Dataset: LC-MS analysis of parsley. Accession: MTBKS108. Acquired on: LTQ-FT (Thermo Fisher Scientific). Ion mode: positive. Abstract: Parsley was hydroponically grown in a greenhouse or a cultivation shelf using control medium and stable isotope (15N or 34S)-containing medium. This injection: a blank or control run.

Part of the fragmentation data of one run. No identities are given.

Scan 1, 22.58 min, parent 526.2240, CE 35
428.7777=343
446.0325=342
446.7319=247
468.0178=308
469.7081=166
480.2904=1000
490.8964=140
507.8706=587
508.9959=313

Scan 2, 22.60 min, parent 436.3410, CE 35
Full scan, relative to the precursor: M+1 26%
148.9445=42
390.4482=201
391.1601=1000

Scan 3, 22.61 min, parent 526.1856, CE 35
325.2301=1000
428.4451=773
480.4027=955
507.5461=669
509.1102=412

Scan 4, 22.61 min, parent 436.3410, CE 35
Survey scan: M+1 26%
391.9742=1000
419.2760=36

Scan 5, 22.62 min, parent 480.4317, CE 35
417.3323=267
426.0310=378
434.3803=306
435.7527=214
439.8711=1000
462.0714=467

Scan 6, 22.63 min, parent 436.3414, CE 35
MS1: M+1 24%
149.0507=35
390.2290=70
391.0695=1000

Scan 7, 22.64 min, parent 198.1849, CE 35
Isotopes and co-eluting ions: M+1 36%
66.9876=157
68.9266=518
70.9895=78
71.9358=177
78.9839=255
80.9111=570
82.9868=1000
84.9628=58
86.0028=160
90.9603=60
93.0111=510
94.9793=506
96.0407=52
96.9696=980
99.9956=367
105.9990=30
107.0378=623
109.0307=111
109.9184=68
111.0264=443
114.0464=376
121.1027=488
122.9976=56
124.1305=81
124.9744=255
128.1042=363
135.0109=164
137.0197=36
139.1117=92
142.0636=92
154.1238=31
157.1823=32
161.0260=48
163.1303=178
180.1476=232
181.0910=58

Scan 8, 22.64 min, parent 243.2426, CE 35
95.0246=42
135.1484=46
145.0757=43
152.9538=38
172.9687=40
197.1022=76
198.1502=1000
200.9301=188
201.8795=56
207.1245=55
211.1229=43
225.1579=590

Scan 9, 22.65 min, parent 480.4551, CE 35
267.3095=71
390.4107=167
396.3120=161
421.0143=131
433.4642=50
434.0918=137
435.1190=230
439.8740=104
451.5428=70
452.2958=169
461.9174=242
462.9008=1000
466.6836=78

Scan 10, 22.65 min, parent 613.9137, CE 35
595.9208=1000
597.3356=307

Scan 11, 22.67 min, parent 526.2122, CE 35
407.9896=494
480.9024=332
489.8865=285
496.0457=493
497.1100=240
508.0400=1000

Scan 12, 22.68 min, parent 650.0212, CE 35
595.4180=601
603.7608=1000
632.8768=268
